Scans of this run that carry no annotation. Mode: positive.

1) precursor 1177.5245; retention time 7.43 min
above 50% of base peak at m/z 1177.525.
below 4% at m/z 1148.523.

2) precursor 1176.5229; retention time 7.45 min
above 50% of base peak at m/z 1176.523.
below 4% at m/z 1148.529.

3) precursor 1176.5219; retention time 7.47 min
above 50% of base peak at m/z 1176.523.
below 4% at m/z 1160.527.

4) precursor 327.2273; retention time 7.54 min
above 50% of base peak at m/z 237.232 / 327.228.
15-50% at m/z 105.070 / 198.148.
4-15% at m/z 70.066.

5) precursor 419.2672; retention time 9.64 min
above 50% of base peak at m/z 137.046.
15-50% at m/z 150.077.
below 4% at m/z 81.071.

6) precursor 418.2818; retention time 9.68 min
above 50% of base peak at m/z 136.062 / 418.281.
15-50% at m/z 150.078.
4-15% at m/z 105.070 / 401.254.

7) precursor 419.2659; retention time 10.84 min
above 50% of base peak at m/z 137.046.
15-50% at m/z 105.070 / 419.265.
4-15% at m/z 278.175.
below 4% at m/z 83.086.

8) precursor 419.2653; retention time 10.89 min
above 50% of base peak at m/z 137.046.
15-50% at m/z 105.070 / 278.176 / 419.265.
below 4% at m/z 83.086.

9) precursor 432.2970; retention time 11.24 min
above 50% of base peak at m/z 136.062.
15-50% at m/z 432.296.
4-15% at m/z 105.070.
below 4% at m/z 386.276.

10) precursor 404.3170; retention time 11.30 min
above 50% of base peak at m/z 105.070 / 262.180 / 404.315.
below 4% at m/z 148.076.

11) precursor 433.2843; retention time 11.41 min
above 50% of base peak at m/z 137.046.
15-50% at m/z 433.282.
4-15% at m/z 105.070.
below 4% at m/z 83.086.

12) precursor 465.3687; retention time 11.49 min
above 50% of base peak at m/z 197.165.
15-50% at m/z 183.149 / 465.368.
below 4% at m/z 105.070.

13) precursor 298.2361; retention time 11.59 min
above 50% of base peak at m/z 105.070.
15-50% at m/z 82.065 / 166.159.

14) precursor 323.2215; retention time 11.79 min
above 50% of base peak at m/z 323.220.
15-50% at m/z 252.113 / 305.211.
4-15% at m/z 105.070.
below 4% at m/z 79.054.

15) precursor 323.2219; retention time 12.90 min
above 50% of base peak at m/z 221.154.
4-15% at m/z 94.065 / 137.060.

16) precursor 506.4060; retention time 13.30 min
above 50% of base peak at m/z 104.107 / 506.405.
15-50% at m/z 132.102.
below 4% at m/z 136.062.

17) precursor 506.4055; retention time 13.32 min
above 50% of base peak at m/z 104.107.
15-50% at m/z 132.102 / 506.405.

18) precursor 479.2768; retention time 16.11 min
above 50% of base peak at m/z 479.276.
15-50% at m/z 86.096 / 116.070.
4-15% at m/z 350.306.

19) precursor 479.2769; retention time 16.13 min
above 50% of base peak at m/z 479.276.
15-50% at m/z 86.096 / 116.070.
4-15% at m/z 350.303.

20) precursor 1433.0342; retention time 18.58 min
above 50% of base peak at m/z 575.503.
15-50% at m/z 716.520.
below 4% at m/z 294.279.

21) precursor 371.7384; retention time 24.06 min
above 50% of base peak at m/z 136.931.
15-50% at m/z 192.957.
4-15% at m/z 371.736.

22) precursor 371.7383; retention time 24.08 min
above 50% of base peak at m/z 136.931.
15-50% at m/z 192.957.
4-15% at m/z 371.738.

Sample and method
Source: Pseudoalteromonas
Instrument: impact II
Medium: agar
Extract: Wet
Strain: DL2-H3
Title: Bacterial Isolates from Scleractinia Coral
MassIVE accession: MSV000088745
